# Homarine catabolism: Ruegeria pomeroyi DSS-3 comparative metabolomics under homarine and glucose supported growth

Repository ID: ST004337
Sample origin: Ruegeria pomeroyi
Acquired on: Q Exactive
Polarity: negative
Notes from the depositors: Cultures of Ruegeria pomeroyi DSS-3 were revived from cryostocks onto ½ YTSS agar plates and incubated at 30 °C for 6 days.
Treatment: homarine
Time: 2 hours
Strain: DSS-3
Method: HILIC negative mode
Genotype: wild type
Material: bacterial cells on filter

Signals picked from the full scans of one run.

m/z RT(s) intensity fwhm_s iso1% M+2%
205.0732 556 4.4e4 4 - -
92.9588 556 3.9e4 22 - -
148.0620 556 3.8e4 9 - -
158.0463 556 3.8e4 7 - -
116.0243 557 5.7e4 12 - -
131.0354 558 2.1e5 8 - -
258.9210 558 2.0e5 59 - -
174.0774 558 3.5e4 21 - -
169.0975 559 8.0e4 40 - -
133.0590 559 5.5e4 37 - -
201.0773 559 4.3e4 35 - -
260.9178 559 3.8e4 8 - -
334.9128 559 3.5e4 7 - -
332.9158 560 2.6e5 50 - -
257.9247 560 7.9e4 23 - -
259.9209 560 3.7e4 27 - -
134.8825 562 4.2e4 28 - -
192.0791 564 5.1e4 13 - -
121.0433 565 4.3e4 42 - -
318.0612 568 1.1e5 14 - -
121.0989 568 5.2e4 13 - -
320.0582 568 4.7e4 11 - -
140.9748 569 8.5e4 11 - -
131.8890 569 5.6e4 38 - -
138.8591 569 3.9e4 34 - -
282.0844 569 1.1e5 13 - -
88.0028 570 3.3e5 50 - -
310.9023 572 3.6e4 9 - -
148.8628 572 3.3e4 23 - -
784.1512 572 3.3e4 11 - -
65.0133 573 2.6e5 7 - -
66.0085 573 1.9e5 5 - -
122.0349 573 1.8e5 9 - -
96.9209 573 1.6e5 38 - -
95.0238 573 1.2e5 7 - -
149.0458 573 8.5e4 9 - -
202.0729 573 6.9e4 11 - -
186.0432 573 6.9e4 22 - -
190.0728 573 6.8e4 21 - -
160.0507 573 6.4e4 16 - -
174.0775 573 4.3e4 27 - -
133.0590 573 4.3e4 36 - -
184.0621 573 4.3e4 15 - -
164.0458 574 3.8e4 8 - -
276.9318 575 8.1e4 60 - -
84.9895 576 5.9e4 60 - -
226.8671 576 3.4e4 7 - -
163.0617 577 2.2e5 8 - -
136.0506 577 2.2e5 8 - -
108.0191 577 1.2e5 4 - -
61.0167 577 4.0e4 4 - -
148.0507 578 2.1e5 12 - -
131.0354 578 2.0e5 7 - -
133.0509 578 1.7e5 7 - -
253.0002 578 1.2e5 18 - -
108.9008 578 1.1e5 46 - -
225.0891 578 7.4e4 17 - -
116.0243 578 7.2e4 16 - -
119.0240 578 5.9e4 32 - -
133.0397 578 5.7e4 14 - -
165.0774 578 5.1e4 18 - -
197.9575 578 3.9e4 10 - -
178.0614 578 3.8e4 9 - -
160.0741 579 2.8e5 11 - -
195.9755 579 1.4e5 26 - -
254.9974 579 9.0e4 15 - -
112.0266 579 3.4e4 8 - -
115.0865 580 3.1e5 11 - -
217.0357 580 1.9e5 13 - -
87.9714 580 1.2e5 35 - -
198.9537 580 1.1e5 23 - -
336.8986 580 1.0e5 53 - -
274.9949 580 6.9e4 9 - -
248.9795 580 5.0e4 22 - -
301.9826 580 4.4e4 19 - -
254.9385 580 4.0e4 7 - -
159.5975 580 3.9e4 6 - -
117.0181 580 2.5e5 62 - -
136.8621 580 2.0e5 72 - -
139.0504 580 1.1e5 14 - -
110.8978 580 7.4e4 50 - -
219.0328 580 7.1e4 12 - -
170.9961 580 5.4e4 62 - -
96.0555 580 5.1e4 18 - -
277.0866 580 4.9e4 12 - -
329.1528 580 4.7e4 16 - -
333.9158 580 4.1e4 17 - -
65.9973 581 2.2e5 9 - -
107.0432 581 2.0e5 16 - -
74.9389 581 1.7e5 28 - -
111.0552 581 1.4e5 13 - -
186.0778 581 1.3e5 21 - -
193.9785 581 1.3e5 26 - -
175.0617 581 1.3e5 9 - -
311.9121 581 1.1e5 48 - -
93.0082 581 9.9e4 14 - -
113.0709 581 9.1e4 13 - -
113.0345 581 8.6e4 12 - -
197.9726 581 8.2e4 24 - -
116.0342 581 6.4e4 8 - -
84.0443 581 6.1e4 12 - -
125.9453 581 5.0e4 34 - -
377.1083 581 4.3e4 6 - -
303.9799 581 3.8e4 13 - -
276.9916 581 3.6e4 7 - -
250.9764 581 3.4e4 17 - -
112.9981 582 1.4e5 90 - -
196.0644 582 9.4e4 59 - -
390.8859 582 5.3e4 52 - -
62.9841 582 5.0e4 47 - -
158.5583 582 3.9e4 8 - -
226.8620 583 5.0e4 17 - -
112.9220 583 4.2e4 37 - -
234.9213 583 3.8e4 42 - -
311.1687 583 3.4e4 9 - -
154.0170 584 1.5e5 17 - -
364.8892 584 7.4e4 25 - -
61.0156 584 4.3e4 9 - -
287.9116 585 9.5e4 52 - -
252.9415 585 7.5e4 22 - -
61.0169 585 6.0e4 7 - -
268.9015 585 5.6e4 20 - -
250.0489 586 5.0e4 28 - -
92.0242 587 2.9e5 5 - -
157.0512 587 1.7e5 5 - -
89.9685 587 8.9e4 35 - -
172.0276 587 8.1e4 7 - -
144.9690 587 6.6e4 26 - -
172.0622 587 6.5e4 4 - -
185.0824 587 4.1e4 11 - -
107.0369 587 4.1e4 8 - -
138.0298 587 3.8e4 10 - -
134.0713 587 3.5e4 16 - -
108.9186 587 3.4e4 8 - -
138.8591 588 4.8e4 17 - -
142.9719 590 1.9e5 26 - -
140.9749 591 1.9e5 29 - -
216.0885 591 4.7e4 18 - -
167.0203 593 2.1e5 13 - -
123.9482 594 4.9e4 35 - -
97.9719 595 8.3e4 54 - -
245.1141 597 1.6e5 10 - -
159.0668 597 1.1e5 17 - -
149.0447 597 8.0e4 11 - -
110.9249 599 6.9e4 38 - -
98.9728 599 6.2e4 55 - -
207.0294 600 6.1e4 10 - -
134.8825 600 5.8e4 14 - -
96.9209 601 1.4e5 22 - -
215.0324 601 4.1e4 26 - -
144.8687 602 9.1e4 24 - -
155.9102 602 8.5e4 11 - -
392.8832 602 3.9e4 9 - -
130.9952 603 1.5e5 12 - -
336.8987 603 1.1e5 11 - -
146.8658 603 9.2e4 29 - -
157.9074 603 7.8e4 9 - -
152.8828 603 5.7e4 12 - -
150.8857 603 5.7e4 11 - -
128.9981 604 2.6e5 10 - -
225.0257 604 2.1e5 8 - -
69.0082 604 4.9e4 7 - -
123.0188 604 4.6e4 13 - -
196.0378 604 3.7e4 7 - -
223.0286 605 1.7e5 8 - -
173.0817 605 8.3e4 12 - -
242.1034 605 7.0e4 8 - -
161.0578 605 6.8e4 8 - -
329.1525 605 6.1e4 5 - -
227.0227 605 5.6e4 6 - -
170.9961 605 5.4e4 14 - -
201.0000 606 2.7e5 6 - -
218.0197 606 2.6e5 7 - -
245.0431 606 1.8e5 10 - -
132.9533 606 1.6e5 7 - -
218.0072 606 1.3e5 9 - -
100.9449 606 1.1e5 73 - -
328.1686 606 1.0e5 8 - -
92.9587 606 6.0e4 10 - -
93.0134 606 5.6e4 5 - -
330.1658 606 4.9e4 9 - -
174.8278 606 4.3e4 6 - -
88.0028 607 3.0e5 38 - -
98.9478 607 2.6e5 77 - -
277.0929 607 1.7e5 6 - -
168.8355 607 1.1e5 9 - -
240.0020 607 8.8e4 6 - -
187.0610 607 8.1e4 17 - -
68.9945 607 8.0e4 46 - -
220.0043 607 6.1e4 8 - -
74.9607 607 6.0e4 18 - -
209.9338 608 3.0e5 10 18 -
170.8325 608 1.5e5 8 - -
173.8281 608 1.4e5 6 - -
172.8296 608 1.2e5 6 - -
199.0044 608 8.0e4 8 - -
61.0167 608 6.3e4 5 - -
184.0067 609 1.4e5 81 - -
220.0168 609 8.0e4 7 - -
226.8624 609 3.7e4 17 - -
